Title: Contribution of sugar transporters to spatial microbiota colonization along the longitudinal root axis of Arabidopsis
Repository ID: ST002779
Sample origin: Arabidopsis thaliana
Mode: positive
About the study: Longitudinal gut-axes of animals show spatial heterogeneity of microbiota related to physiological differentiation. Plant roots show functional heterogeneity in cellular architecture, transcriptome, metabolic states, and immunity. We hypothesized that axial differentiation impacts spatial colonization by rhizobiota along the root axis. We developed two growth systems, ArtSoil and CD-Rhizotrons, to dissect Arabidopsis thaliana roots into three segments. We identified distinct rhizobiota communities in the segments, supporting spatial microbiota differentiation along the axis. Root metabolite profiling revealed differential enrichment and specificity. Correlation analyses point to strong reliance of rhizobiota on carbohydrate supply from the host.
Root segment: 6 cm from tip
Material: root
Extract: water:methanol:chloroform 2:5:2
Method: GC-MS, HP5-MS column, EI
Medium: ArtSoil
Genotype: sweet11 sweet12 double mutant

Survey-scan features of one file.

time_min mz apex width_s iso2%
6.95 97.1 3.1e4 1 -
7.00 84.1 7.2e4 2 -
7.00 265.1 5.8e4 2 6
7.00 226.1 4.3e4 1 5
7.00 183.1 3.9e4 2 -
7.00 142.1 2.0e4 2 -
7.00 211.1 2.0e4 2 -
7.08 152.0 7.4e4 1 5
7.08 167.1 2.5e4 1 5
7.13 70.0 4.0e4 2 -
7.13 66.0 2.5e4 2 -
7.14 147.1 2.8e6 2 8
7.14 73.1 1.5e6 2 10
7.14 133.0 9.2e5 1 8
7.14 220.1 7.2e5 2 9
7.14 235.1 7.0e5 2 9
7.14 146.1 3.9e5 1 -
7.14 160.0 2.3e5 1 25
7.14 86.0 2.0e5 1 -
7.14 72.1 1.7e5 2 -
7.14 131.0 1.7e5 2 -
7.14 100.0 1.6e5 2 22
7.14 89.0 1.5e5 1 7
7.14 103.0 1.3e5 1 14
7.14 205.1 1.2e5 2 10
7.14 190.1 1.2e5 2 9
7.14 174.0 7.7e4 2 -
7.14 117.0 5.9e4 2 -
7.14 132.0 5.8e4 2 -
7.14 119.0 4.9e4 1 9
7.14 163.0 4.7e4 1 9
7.14 88.0 3.3e4 1 -
7.14 87.1 2.9e4 1 -
7.14 115.0 2.7e4 2 -
7.14 118.0 2.3e4 2 -
7.16 355.1 5.1e4 1 24
7.16 267.0 4.0e4 1 17
7.16 155.0 2.7e4 1 -
7.17 142.0 2.1e4 2 -
7.28 86.1 8.9e4 1 -
7.40 187.1 2.0e4 1 6
7.47 180.1 1.1e5 1 5
7.47 165.0 3.3e4 1 6
7.51 70.1 3.6e4 2 -
7.52 281.0 1.8e5 1 18
7.52 369.1 7.0e4 1 21
7.52 86.1 6.7e4 2 -
7.52 265.0 2.0e4 1 26
7.57 241.0 1.4e5 1 9
7.57 163.0 2.1e4 1 16
7.68 132.1 4.0e5 2 -
7.68 73.1 2.7e5 2 -
7.68 89.0 5.1e4 2 8
7.68 102.1 3.9e4 2 -
7.68 176.1 2.2e4 1 11
7.69 211.0 2.7e4 2 8
7.74 71.1 1.3e5 1 -
7.74 85.1 8.8e4 1 -
7.74 70.1 2.9e4 1 -
7.74 170.2 2.4e4 1 -
7.74 98.1 2.1e4 1 -
7.74 99.1 2.1e4 2 -
7.74 84.1 2.0e4 1 -
7.93 228.0 2.6e5 1 5
7.93 73.1 1.9e5 2 -
7.93 184.0 1.2e5 1 4
7.93 134.0 9.0e4 2 19
7.93 110.0 6.8e4 1 -
7.97 281.0 2.9e4 1 17
8.00 144.1 4.5e5 1 5
8.00 73.1 1.4e5 2 -
8.00 218.1 1.0e5 1 10
8.00 100.0 1.9e4 1 -
8.10 211.0 2.1e4 1 10
8.16 281.0 1.3e5 1 17
8.17 369.1 4.3e4 1 -
8.18 147.1 2.4e5 3 8
8.18 189.1 8.6e4 1 11
8.18 171.1 7.9e4 2 18
8.28 180.1 5.0e4 1 5
8.28 106.1 2.4e4 2 -
8.28 73.1 9.9e4 2 -
8.28 117.1 4.4e4 1 11
8.28 116.1 2.1e4 1 -
8.28 131.1 5.6e4 2 12
8.33 179.0 6.3e4 1 -
8.33 105.0 3.4e4 1 -
8.33 135.0 3.1e4 1 6
8.36 71.1 2.0e4 2 -
8.42 175.1 5.8e5 1 1
8.43 190.1 1.1e5 1 1
8.43 91.1 2.6e4 2 -
8.45 132.1 5.4e4 2 -
8.45 116.0 4.7e4 2 -
8.46 85.1 3.2e4 2 -
8.46 71.1 2.2e4 2 -
8.46 117.0 2.4e4 3 -
8.46 201.1 4.0e4 1 5
8.50 131.1 2.4e4 2 -
8.52 84.1 5.5e4 1 -
8.57 86.0 2.6e4 1 -
8.57 174.1 2.9e5 1 9
8.57 100.1 3.1e4 1 10
8.62 158.1 2.0e5 1 4
8.64 71.1 5.4e4 2 -
8.64 85.1 4.2e4 2 -
8.65 218.1 3.9e4 1 11
8.66 205.1 2.0e5 2 -
8.66 117.0 7.6e4 2 -
8.66 103.0 6.6e4 2 -
8.66 299.1 8.4e6 2 -
8.66 300.1 3.3e6 2 -
8.66 301.1 1.9e6 2 5
8.66 73.1 1.5e6 2 7
8.66 283.0 7.5e5 2 15
8.66 207.0 6.1e5 2 17
8.66 147.1 4.7e5 2 11
8.66 133.0 4.5e5 2 -
8.66 193.0 4.2e5 2 21
8.66 191.0 3.5e5 2 -
8.66 211.0 3.0e5 2 8
8.66 225.0 2.9e5 2 -
8.66 135.0 1.6e5 2 -
8.66 131.0 1.2e5 2 -
8.66 189.0 1.0e5 2 -
8.66 269.0 9.2e4 2 13
8.66 227.0 9.1e4 2 8
8.66 151.0 8.8e4 2 14
8.66 221.1 8.3e4 2 19
8.66 115.0 6.3e4 2 -
8.66 119.0 6.1e4 2 -
8.66 181.0 6.0e4 2 22
8.66 177.0 5.0e4 2 -
8.66 137.0 4.9e4 2 10
8.66 179.0 4.9e4 2 -
8.66 165.0 4.0e4 2 -
8.66 121.0 3.8e4 2 29
8.66 255.0 3.2e4 2 13
8.66 105.0 3.0e4 2 -
8.66 190.0 2.5e4 2 -
8.66 132.1 2.5e4 2 -
8.66 163.0 2.3e4 2 -
8.66 166.9 2.2e4 2 -
8.66 314.1 2.5e6 1 14
8.66 253.0 3.9e4 2 -
8.66 267.0 3.8e4 2 -
8.83 180.0 2.6e4 1 5
8.87 73.1 8.8e4 2 -
8.87 117.1 3.4e4 1 6
8.87 219.1 2.5e4 1 -
8.87 158.1 1.4e5 1 5
8.87 218.1 3.2e4 1 -
8.87 130.1 3.0e4 2 -
8.90 102.1 2.9e4 1 -
8.92 142.1 5.3e4 2 5
9.02 174.1 9.5e4 2 8
9.03 248.1 2.2e4 2 12
9.03 73.1 7.4e4 3 -
9.04 147.1 2.8e5 2 9
9.04 247.1 3.5e4 1 -
9.09 341.0 1.1e5 1 23
9.09 429.1 5.5e4 1 29
9.09 325.0 2.3e4 1 -
9.14 71.1 2.7e4 2 -
9.46 221.1 2.0e4 2 16
9.51 75.0 4.9e4 2 -
9.51 215.1 7.6e4 1 6
9.51 73.1 7.5e4 2 -
9.51 132.1 1.9e4 1 -
9.51 129.1 1.4e5 1 21
9.51 69.1 1.1e5 1 -
9.51 201.2 2.5e4 1 3
9.51 114.1 2.1e4 1 -
9.52 145.1 3.6e5 1 -
9.52 115.1 3.4e5 1 14
9.52 97.1 3.2e5 1 4
9.52 127.1 1.9e5 1 -
9.52 111.1 7.7e4 1 -
9.52 128.1 6.8e4 1 -
9.52 109.1 6.7e4 1 -
9.52 72.1 4.6e4 1 -
9.52 71.1 4.1e4 2 -
9.52 83.1 3.1e4 1 -
9.52 87.1 2.7e4 1 21
9.52 113.1 2.3e4 1 -
9.52 85.1 2.3e4 2 -
9.52 84.1 2.0e4 1 -
9.60 91.0 2.0e4 1 -
9.60 193.0 8.2e4 1 6
9.60 149.1 6.3e4 2 7
9.60 119.0 5.0e4 1 3
9.60 204.1 7.2e5 1 9
9.60 218.1 4.3e5 1 9
9.60 73.1 2.5e5 2 -
9.60 100.1 7.8e4 1 -
9.60 188.1 6.9e4 1 -
9.60 189.1 2.7e4 1 -
9.60 116.0 2.6e4 2 -
9.60 133.0 2.5e4 2 -
9.60 216.1 2.2e4 1 -
